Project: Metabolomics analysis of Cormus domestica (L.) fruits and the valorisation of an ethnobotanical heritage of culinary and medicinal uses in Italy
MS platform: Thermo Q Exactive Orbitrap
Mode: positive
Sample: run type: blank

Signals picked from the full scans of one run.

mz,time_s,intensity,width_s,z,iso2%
736.542,724,2.0e6,3,1,-
680.479,724,8.6e5,2,-,-
692.480,724,7.7e5,2,-,-
701.409,724,6.1e5,2,-,-
550.555,724,4.9e5,4,-,-
339.345,724,4.4e5,4,-,-
195.087,724,4.8e5,11,-,-
149.007,724,1.1e6,4,-,-
86.060,724,4.4e5,11,-,-
162.991,725,1.2e6,5,-,-
557.517,725,4.9e5,3,-,-
571.485,725,7.3e5,5,-,-
155.031,725,5.6e5,18,-,-
487.411,726,7.9e5,3,-,-
162.991,727,1.2e6,2,-,-
639.495,727,7.3e5,26,-,-
442.300,727,5.3e5,5,-,-
337.198,727,5.0e5,3,-,-
409.271,727,4.8e5,7,-,-
718.603,727,5.1e5,6,-,-
227.969,727,4.3e5,5,-,-
415.272,728,6.3e5,61,-,-
111.020,728,4.4e5,12,-,-
279.093,728,7.1e5,94,-,-
162.991,728,1.4e6,2,-,-
477.427,728,7.1e5,2,-,-
659.521,729,6.4e5,4,-,-
764.833,729,4.4e5,30,-,-
560.501,730,6.5e5,2,-,-
167.067,730,6.2e5,13,-,-
143.070,730,4.7e5,6,-,-
180.033,730,4.4e5,25,-,-
191.031,732,5.9e5,59,-,-
171.074,732,4.7e5,9,-,-
388.342,732,4.5e5,3,-,-
317.114,732,4.4e5,24,-,-
759.222,733,1.1e6,2,-,-
149.006,733,1.1e6,51,-,-
760.219,733,1.1e6,2,-,-
763.177,733,6.5e5,2,1,-
